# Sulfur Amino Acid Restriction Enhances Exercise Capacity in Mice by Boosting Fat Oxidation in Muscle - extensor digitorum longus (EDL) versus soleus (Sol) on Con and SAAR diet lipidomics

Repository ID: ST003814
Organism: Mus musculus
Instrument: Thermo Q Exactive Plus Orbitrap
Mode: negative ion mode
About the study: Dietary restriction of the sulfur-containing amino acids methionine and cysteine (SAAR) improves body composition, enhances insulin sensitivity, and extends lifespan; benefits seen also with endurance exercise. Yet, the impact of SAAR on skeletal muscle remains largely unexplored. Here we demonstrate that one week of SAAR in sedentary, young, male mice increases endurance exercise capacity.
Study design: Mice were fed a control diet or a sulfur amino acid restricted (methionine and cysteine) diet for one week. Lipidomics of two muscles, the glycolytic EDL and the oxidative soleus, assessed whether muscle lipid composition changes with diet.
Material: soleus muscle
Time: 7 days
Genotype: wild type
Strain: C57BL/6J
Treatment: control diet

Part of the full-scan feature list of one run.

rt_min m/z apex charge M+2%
16.58 655.508 1.7e6 1 31
16.58 858.704 1.3e6 - -
16.61 651.605 6.2e6 1 10
16.65 703.553 1.2e7 1 -
16.65 717.713 1.2e6 1 15
16.70 870.705 6.8e7 1 18
16.70 846.661 2.1e7 1 42
16.70 873.678 1.5e7 1 16
16.70 902.685 1.0e7 1 17
16.70 810.680 5.3e6 1 -
16.70 952.707 3.5e6 1 -
16.70 876.725 2.0e6 1 9
16.72 889.717 5.8e6 1 5
16.72 829.696 1.4e6 1 -
16.75 864.671 3.4e6 1 44
16.75 705.566 2.1e6 1 12
16.75 896.719 1.3e6 1 14
16.79 692.621 2.8e6 1 12
16.81 900.715 2.5e6 1 -
16.84 800.618 2.7e6 1 14
16.84 683.195 1.1e6 1 65
16.86 826.634 1.4e6 1 14
16.86 638.610 1.1e6 1 -
16.86 535.546 1.1e6 1 -
16.88 848.676 4.9e6 1 44
16.88 755.668 1.8e6 1 15
16.91 873.723 6.2e6 1 -
16.91 954.721 1.3e6 1 18
16.93 680.621 2.0e7 1 11
16.93 928.701 3.5e6 1 -
16.93 656.576 2.1e6 1 33
16.93 620.599 1.3e6 1 9
16.95 683.596 3.9e6 1 19
16.95 423.421 2.4e6 1 5
16.98 706.636 3.9e7 1 12
16.98 709.610 4.4e6 1 12
16.98 682.592 4.2e6 - -
17.00 655.552 2.4e6 1 7
17.00 646.614 2.4e6 1 11
17.00 884.720 2.2e6 1 14
17.00 860.675 1.1e6 1 37
17.02 916.701 2.5e6 - -
17.02 664.626 1.5e6 1 12
17.02 941.709 1.2e6 1 -
17.09 681.569 4.2e6 1 7
17.09 690.642 1.5e6 1 12
17.12 917.708 4.7e6 1 -
17.12 914.731 2.2e6 1 -
17.12 890.686 1.3e6 - -
17.19 967.724 1.6e6 1 -
17.19 707.585 1.5e6 1 -
17.23 694.637 1.7e7 1 11
17.23 794.409 1.1e7 1 10
17.23 670.592 1.7e6 1 33
17.23 745.455 1.1e6 1 29
17.26 697.611 1.7e6 1 -
17.28 943.725 6.6e6 1 -
17.28 437.436 1.8e6 1 5
17.30 930.717 2.1e7 1 19
17.33 906.672 2.8e6 1 45
17.33 933.690 1.4e6 1 20
17.33 919.680 1.2e6 1 -
17.37 893.709 1.5e6 1 17
17.42 828.649 7.0e6 1 14
17.47 969.740 8.2e6 1 -
17.47 945.695 1.8e6 1 -
17.47 666.641 1.4e6 1 11
17.49 744.635 8.9e6 - -
17.51 919.724 8.9e6 1 -
17.51 895.680 1.7e6 1 48
17.51 903.729 1.4e6 - -
17.54 708.652 3.0e7 1 12
17.54 684.608 3.0e6 1 34
17.54 711.626 2.4e6 1 14
17.54 648.629 1.6e6 1 10
17.58 743.632 1.8e7 - -
17.58 745.638 2.3e6 - -
17.61 692.657 1.8e6 1 13
17.61 683.583 1.2e6 - -
17.65 945.740 1.9e7 1 -
17.65 451.452 1.3e6 1 -
17.65 924.699 1.2e6 - -
17.67 921.695 5.0e6 1 -
17.72 879.730 1.4e6 1 -
17.77 971.756 1.8e7 1 -
17.77 974.729 2.6e6 1 -
17.79 947.711 6.3e6 1 61
17.79 929.745 1.7e6 1 -
17.79 722.668 1.3e6 - -
17.81 822.440 1.4e7 1 12
17.84 905.745 3.1e6 1 -
17.84 881.701 1.4e6 1 -
17.88 897.696 1.7e6 1 46
17.91 921.740 5.9e6 1 15
17.91 955.761 1.3e6 - -
17.93 931.760 3.4e6 1 -
17.93 907.715 1.6e6 1 -
17.93 465.468 1.4e6 1 7
17.98 947.756 1.8e7 1 20
17.98 923.711 5.1e6 1 51
17.98 957.776 1.6e6 - -
18.07 973.771 1.5e7 1 24
18.07 976.745 1.9e6 1 29
18.09 949.727 4.4e6 1 64
18.19 907.761 2.7e6 1 17
18.19 883.717 1.3e6 1 45
18.25 933.776 3.5e6 1 -
18.25 909.731 2.1e6 1 53
18.28 936.751 1.3e6 1 -
18.32 959.792 1.8e6 1 -
18.35 850.472 1.2e7 1 12
18.35 935.744 1.1e6 - -
18.37 976.790 1.2e6 1 -
18.56 935.791 1.1e6 1 14
18.63 794.621 3.9e6 1 16
18.63 793.614 2.0e6 - -
18.77 311.169 3.6e6 1 2
18.81 878.503 7.3e6 1 14
18.81 325.184 3.2e6 - -
18.84 339.200 2.4e6 - -
18.84 297.153 1.7e6 1 -
18.93 833.643 1.2e6 1 41
19.02 859.660 1.9e6 1 44
19.05 909.675 1.4e6 1 52
19.07 716.614 1.5e6 - -
19.11 885.675 2.4e6 1 45
19.23 911.690 1.5e6 1 50
19.23 906.534 1.1e6 1 14
19.25 935.735 1.1e6 1 -
19.30 861.676 2.5e6 1 27
19.32 242.176 1.1e6 - -
19.39 911.734 1.7e6 1 21
19.39 887.690 1.5e6 1 45
19.51 937.750 2.1e6 1 22
19.51 913.706 1.0e6 1 46
19.70 913.750 1.7e6 1 20
19.81 939.766 2.2e6 1 24
20.00 915.766 1.4e6 1 20
20.14 941.782 2.2e6 1 21
20.21 917.737 1.3e6 1 49
20.33 917.781 1.2e6 1 20
20.40 465.307 3.5e6 1 -
20.44 943.798 1.8e6 1 21
20.56 919.753 1.8e6 1 47
20.61 945.769 1.6e6 1 63
20.81 921.769 1.9e6 1 48
